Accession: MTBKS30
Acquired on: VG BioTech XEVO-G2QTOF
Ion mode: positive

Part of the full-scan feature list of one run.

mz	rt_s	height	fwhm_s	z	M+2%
323.053	185	3.7e2	3	-	-
129.053	185	3.1e2	1	-	-
270.003	185	6.7e2	6	-	-
499.121	185	3.6e2	1	-	-
182.054	185	3.1e2	1	-	-
543.138	185	8.8e2	1	-	-
735.152	185	5.2e2	3	-	-
764.131	185	4.2e2	2	-	-
1115.204	185	7.0e2	2	-	-
358.107	185	4.7e2	1	-	-
139.038	185	4.2e2	6	-	-
288.018	185	3.7e2	2	-	-
1118.205	185	6.4e2	2	1	12
735.137	185	3.6e2	1	2	-
747.161	185	3.6e2	1	-	-
764.107	186	4.9e2	1	-	-
728.669	186	4.4e2	1	-	-
761.116	186	4.2e2	1	-	-
709.207	186	4.0e2	1	-	-
157.048	186	3.9e2	2	-	-
1090.255	186	3.7e2	1	2	-
338.100	186	3.4e2	2	-	-
1114.187	186	4.9e2	3	-	-
190.047	186	6.9e2	1	-	-
709.188	186	4.7e2	1	-	-
325.090	186	3.7e2	2	-	-
762.104	186	8.0e2	4	-	-
327.198	186	4.1e2	1	-	-
371.092	186	3.3e2	1	-	-
182.052	186	3.1e2	1	-	-
707.186	186	8.8e2	1	-	-
763.134	186	6.1e2	1	-	-
1115.188	186	5.5e2	1	-	-
551.628	186	4.2e2	2	-	-
913.225	186	4.0e2	1	-	-
914.209	186	5.6e2	1	-	-
139.040	186	3.5e2	1	-	-
358.107	187	5.1e2	1	-	-
1117.233	187	5.3e2	1	-	-
129.054	187	5.2e2	1	-	-
335.079	187	4.1e2	2	-	-
601.072	187	5.2e2	1	-	-
371.101	187	5.1e2	1	-	-
761.103	187	4.7e2	1	-	-
378.220	187	3.7e2	2	-	-
736.166	187	7.7e2	2	-	-
764.119	187	3.2e2	1	-	-
913.712	187	4.7e2	1	-	-
709.179	187	4.2e2	1	-	-
182.984	187	3.3e2	3	-	-
337.095	187	8.4e2	2	-	-
378.210	187	3.9e2	3	-	-
344.138	187	3.6e2	3	-	-
171.102	187	7.4e2	2	-	-
601.085	187	5.4e2	2	-	-
454.022	187	5.2e2	2	-	-
153.092	187	4.3e2	3	-	-
111.043	187	3.6e2	2	-	-
1114.196	188	3.5e2	2	-	-
288.013	188	3.1e2	2	-	-
498.010	189	3.4e2	3	-	-
611.172	189	5.7e2	2	1	-
594.255	189	3.2e2	2	-	-
219.153	189	7.6e2	1	-	-
472.239	189	3.6e2	1	-	-
559.122	189	4.5e2	0	-	-
454.012	190	3.9e2	2	-	-
762.098	190	3.2e2	1	-	-
158.004	190	4.5e2	2	-	-
200.132	190	3.1e2	1	-	-
365.060	190	4.5e2	1	-	-
186.956	190	3.6e2	4	-	-
365.065	190	4.9e2	1	-	-
611.163	190	4.3e2	1	-	-
454.025	190	3.6e2	1	-	-
169.974	190	3.3e2	1	-	-
709.202	190	6.1e2	1	-	-
707.170	191	3.6e2	1	-	-
157.999	191	3.5e2	1	-	-
158.005	191	5.0e2	1	-	-
354.085	191	4.1e2	2	-	-
186.960	191	3.2e2	2	-	-
219.101	192	6.7e2	1	1	-
709.204	192	5.1e2	1	-	-
141.958	192	4.3e2	6	-	-
202.953	192	3.8e2	2	-	-
472.239	192	6.9e2	1	-	-
709.213	192	5.2e2	1	-	-
182.985	192	4.4e2	1	-	-
356.114	192	5.7e2	1	-	-
177.055	192	4.1e2	2	-	-
111.020	192	5.3e2	3	-	-
165.052	192	3.6e2	1	-	-
219.100	193	4.1e2	2	-	-
186.957	193	4.0e2	1	-	-
472.251	193	4.4e2	2	-	-
594.254	193	8.8e2	1	-	-
165.056	193	3.5e2	1	-	-
186.954	193	4.6e2	2	-	-
356.113	193	5.0e2	1	-	-
164.045	193	7.9e2	0	-	-
594.270	193	4.7e2	1	1	-
594.245	194	3.9e2	1	-	-
356.098	194	4.2e2	1	-	-
164.048	194	4.2e2	1	-	-
167.108	194	3.1e2	1	-	-
709.196	195	4.6e2	2	-	-
225.148	195	3.3e2	2	-	-
207.138	195	8.7e2	2	1	-
171.151	195	3.7e2	1	-	-
141.955	195	4.0e2	1	-	-
393.055	195	6.2e2	1	-	-
171.990	195	3.2e2	2	-	-
353.086	195	5.1e2	1	-	-
709.211	195	3.5e2	1	-	-
354.097	195	3.4e2	1	-	-
441.117	195	5.9e2	1	-	-
202.948	195	3.1e2	2	-	-
171.147	195	4.6e2	1	-	-
186.958	196	4.5e2	3	-	-
325.144	196	3.1e2	1	-	-
127.075	196	5.1e2	2	-	-
353.082	196	4.3e2	1	-	-
420.186	196	8.0e2	2	-	-
472.236	196	6.4e2	1	-	-
89.507	196	3.1e2	1	-	-
356.104	196	3.3e2	2	-	-
709.195	197	4.8e2	1	1	-
171.150	197	3.4e2	1	-	-
182.986	197	4.1e2	1	-	-
353.088	197	3.8e2	1	-	-
456.067	197	3.5e2	1	-	-
171.995	197	3.4e2	1	-	-
356.110	197	3.2e2	1	-	-
472.245	197	8.3e2	2	-	-
325.139	197	6.7e2	2	-	-
295.107	197	4.0e2	1	-	-
707.185	197	3.3e2	2	1	-
371.223	197	3.7e2	1	-	-
128.950	198	6.0e2	8	-	-
169.978	198	4.4e2	2	-	-
409.187	198	3.1e2	1	-	-
111.020	198	5.7e2	2	-	-
473.240	198	3.3e2	1	-	-
186.956	198	4.8e2	4	-	-
158.003	198	4.6e2	1	-	-
353.088	198	3.3e2	1	-	-
182.083	198	3.2e2	1	-	-
423.171	198	7.1e2	1	-	-
405.171	198	4.8e2	1	-	-
165.054	198	3.7e2	2	-	-
294.115	198	3.5e2	2	-	-
472.229	198	3.6e2	1	-	-
294.121	199	4.4e2	2	-	-
130.966	199	7.4e2	10	-	-
147.045	199	4.0e2	2	-	-
217.099	200	3.9e2	1	-	-
217.095	200	4.5e2	1	-	-
395.070	200	3.4e2	1	-	-
141.958	200	3.4e2	2	-	-
291.175	201	8.9e2	2	-	-
128.949	201	6.4e2	2	-	-
158.003	201	6.1e2	2	-	-
169.977	201	5.1e2	2	-	-
225.077	201	4.2e2	1	-	-
186.955	201	3.9e2	1	-	-
202.951	201	3.2e2	2	-	-
356.103	202	3.6e2	1	-	-
157.999	202	3.6e2	1	-	-
709.197	202	4.1e2	1	-	-
171.993	202	3.2e2	2	1	-
175.149	202	3.1e2	2	-	-
186.959	202	4.2e2	2	-	-
128.952	203	3.3e2	1	-	-
307.093	203	3.5e2	1	-	-
374.075	203	3.9e2	2	-	-
145.028	203	6.0e2	2	-	-
707.190	203	4.5e2	1	-	-
761.081	203	4.4e2	1	-	-
182.983	203	3.6e2	1	-	-
761.103	203	5.3e2	1	-	-
129.054	203	7.0e2	3	-	-
195.028	203	4.2e2	1	-	-
375.071	203	3.4e2	1	-	-
762.106	204	9.1e2	3	-	-
400.160	204	8.9e2	2	-	-
392.044	204	7.6e2	1	-	-
394.062	204	5.5e2	3	-	-
111.044	204	5.5e2	3	-	-
377.078	204	3.5e2	3	-	-
209.154	204	7.9e2	2	-	-
1114.180	204	4.8e2	1	-	-
372.128	204	4.6e2	2	-	-
450.047	204	4.5e2	1	-	-
1116.197	204	4.0e2	2	1	30
409.027	204	3.8e2	0	-	-
515.123	204	3.5e2	1	-	-
209.152	204	7.2e2	1	-	-
707.179	204	6.1e2	1	-	-
270.005	204	4.1e2	2	-	-
217.538	204	3.6e2	1	2	-
408.015	204	7.1e2	3	-	-
371.116	204	5.8e2	3	-	-
709.193	204	3.7e2	2	-	-
763.116	204	7.4e2	2	1	-
559.609	204	6.0e2	2	-	-
200.126	204	5.3e2	1	-	-
395.060	204	3.8e2	2	-	-
707.203	204	3.1e2	1	-	-
601.080	204	5.1e2	1	-	-
270.008	204	3.3e2	1	-	-
139.038	204	9.1e2	3	-	-
392.046	204	7.7e2	2	-	-
1115.181	204	6.1e2	1	-	-
288.017	204	5.3e2	1	-	-
559.621	204	4.9e2	2	-	-
551.120	204	3.6e2	2	-	-
515.117	205	5.0e2	2	-	-
195.030	205	3.5e2	1	-	-
761.097	205	8.2e2	2	-	-
709.195	205	4.5e2	0	-	-
707.165	205	3.1e2	2	-	-
394.072	205	4.4e2	1	-	-
200.128	205	5.3e2	2	-	-
707.183	205	4.7e2	0	1	-
470.151	205	3.1e2	1	2	-
394.057	205	4.9e2	2	-	-
760.111	205	4.3e2	1	-	-
761.109	206	4.2e2	1	-	-
186.957	206	4.2e2	3	-	-
394.064	206	3.2e2	1	-	-
177.052	206	6.5e2	1	-	-
157.052	206	3.7e2	2	-	-
432.117	207	5.4e2	2	-	-
177.054	207	6.8e2	2	-	-
140.104	207	5.8e2	1	-	-
129.018	207	3.7e2	1	-	-
449.028	207	3.1e2	1	-	-
242.165	207	8.4e2	2	-	-
341.140	207	7.1e2	2	1	-
154.990	207	3.4e2	1	-	-
140.107	207	8.6e2	3	-	-
195.066	207	3.6e2	1	-	-
141.958	208	3.4e2	5	-	-
425.153	208	6.3e2	1	-	-
164.037	208	4.0e2	1	-	-
387.203	208	7.5e2	3	1	-
161.131	208	4.1e2	2	-	-
353.089	209	5.0e2	1	-	-
425.158	209	7.5e2	2	-	-
226.143	209	6.5e2	2	-	-
135.116	209	3.7e2	3	-	-
147.117	209	3.5e2	1	-	-
163.111	209	5.6e2	3	-	-
123.082	209	3.3e2	1	-	-
393.057	209	3.4e2	1	-	-
182.986	209	3.3e2	2	-	-
421.142	209	5.6e2	1	-	-
161.134	209	3.4e2	1	-	-
149.095	209	6.5e2	3	-	-
400.216	209	7.2e2	1	-	-
169.978	209	4.8e2	3	-	-
609.167	209	3.4e2	1	-	-
353.086	210	5.9e2	2	-	-
459.203	210	3.1e2	1	-	-
355.105	210	5.8e2	1	-	-
234.087	210	3.6e2	1	-	-
169.974	210	4.1e2	1	-	-
215.075	210	4.0e2	3	-	-
197.122	211	3.1e2	1	-	-
421.142	211	3.4e2	1	-	-
377.062	211	7.0e2	3	-	-
340.111	211	4.3e2	2	-	-
158.001	211	4.1e2	5	-	-
237.190	211	5.5e2	2	-	-
340.117	211	4.0e2	1	-	-
355.108	212	5.6e2	2	-	-
164.040	212	3.2e2	1	-	-
197.117	212	7.5e2	3	-	-
158.003	212	4.8e2	5	-	-
339.099	213	6.7e2	1	-	-
237.186	213	7.2e2	2	-	-
182.985	213	3.3e2	1	-	-
609.172	213	3.2e2	1	-	-
171.992	213	3.4e2	3	-	-
359.171	213	4.4e2	1	-	-
609.149	213	3.4e2	1	-	-
627.155	214	4.3e2	1	-	-
110.021	216	5.0e2	1	-	-
110.019	216	7.6e2	6	-	-
345.131	216	4.2e2	1	-	-
169.975	216	5.6e2	2	-	-
355.101	217	4.4e2	2	-	-
183.101	217	3.1e2	2	-	-
648.218	217	3.3e2	1	-	-
182.984	218	3.6e2	1	-	-
155.105	218	6.2e2	3	-	-
195.102	218	3.4e2	3	-	-
130.969	218	4.8e2	1	-	-
169.977	218	4.6e2	5	-	-
128.953	219	3.5e2	3	-	-
130.965	219	8.4e2	6	-	-
111.020	220	6.9e2	5	-	-
932.270	220	4.3e2	2	-	-
235.183	220	5.4e2	1	-	-
355.103	221	3.7e2	1	-	-
128.949	221	5.9e2	8	-	-
113.962	221	3.2e2	1	-	-
933.267	221	5.7e2	1	-	-
337.144	221	7.4e2	2	-	-
369.117	221	4.8e2	3	-	-
89.506	222	3.5e2	2	-	-
934.256	222	6.4e2	1	-	-
128.107	222	8.3e2	3	-	-
933.216	222	5.4e2	1	-	-
934.227	222	5.9e2	2	-	-
917.268	223	5.3e2	1	-	-
186.956	223	5.8e2	13	-	-
169.977	223	4.5e2	8	-	-
934.241	224	8.8e2	3	-	-
918.266	224	5.6e2	2	-	-
935.246	224	3.1e2	2	-	-
630.202	224	3.1e2	1	-	-
355.104	224	4.0e2	3	-	-
611.160	225	3.4e2	3	-	-
918.249	225	8.4e2	2	-	-
391.079	225	3.1e2	1	-	-
917.233	225	8.7e2	1	-	-
517.131	226	4.4e2	1	-	-
182.986	226	3.6e2	1	-	-
933.205	226	3.2e2	1	-	-
186.956	226	6.0e2	2	-	-
934.279	226	3.1e2	1	-	-
137.096	226	4.2e2	1	-	-
128.952	226	3.8e2	1	-	-
207.138	226	3.9e2	4	-	-
933.264	227	8.8e2	1	-	-
137.094	227	3.3e2	0	-	-
141.959	227	3.3e2	1	-	-
186.955	228	4.1e2	1	-	-
377.055	228	8.2e2	1	-	-
165.054	228	6.7e2	1	1	-
933.228	228	4.6e2	3	-	-
934.270	228	3.3e2	2	-	-
148.046	229	8.1e2	1	1	-
186.959	229	3.3e2	1	-	-
165.054	229	3.9e2	1	-	-
917.257	229	6.7e2	1	-	-
359.169	229	4.4e2	1	-	-
650.213	229	6.5e2	1	-	-
197.117	229	6.8e2	3	-	-
195.102	230	3.7e2	1	-	-
197.113	230	4.4e2	1	-	-
932.278	230	3.2e2	1	-	-
171.993	230	4.3e2	4	-	-
651.221	230	3.3e2	1	1	-
918.251	230	3.4e2	1	-	-
112.017	230	4.3e2	1	-	-
932.259	231	4.1e2	1	-	-
517.138	231	3.6e2	1	-	-
650.238	231	5.8e2	1	-	-
141.092	231	3.5e2	1	-	-
916.216	232	3.2e2	1	-	-
186.955	232	6.0e2	4	-	-
517.132	232	4.5e2	2	-	-
932.236	232	3.8e2	0	-	-
202.952	233	3.1e2	1	-	-
207.137	233	8.4e2	4	-	-
932.234	233	4.5e2	1	-	-
649.215	233	7.5e2	1	-	-
169.975	233	3.3e2	1	-	-
182.984	233	3.3e2	3	-	-
128.950	234	6.3e2	2	-	-
613.175	234	4.5e2	2	-	-
449.100	234	3.1e2	1	-	-
207.136	234	6.3e2	1	-	-
483.202	234	3.3e2	1	-	-
581.164	234	5.7e2	1	1	-
343.083	234	4.0e2	1	-	-
465.191	235	3.5e2	1	-	-
563.165	235	5.6e2	1	-	-
628.189	235	4.0e2	1	1	32
483.195	235	5.2e2	1	-	-
466.102	235	4.6e2	1	-	-
449.106	235	3.4e2	2	-	-
581.175	235	5.1e2	1	-	-
535.143	235	5.0e2	1	-	-
581.180	236	3.7e2	2	1	-
511.188	236	3.5e2	1	-	-
465.200	236	3.3e2	2	-	-
628.180	236	7.6e2	1	1	-
916.261	236	3.1e2	2	-	-
581.163	236	5.4e2	1	-	-
483.196	236	3.8e2	1	-	-
628.171	236	4.8e2	1	-	-
163.133	237	5.1e2	1	-	-
158.001	237	4.3e2	2	-	-
133.100	237	3.5e2	3	-	-
177.055	237	4.6e2	1	-	-
159.965	237	3.5e2	1	-	-
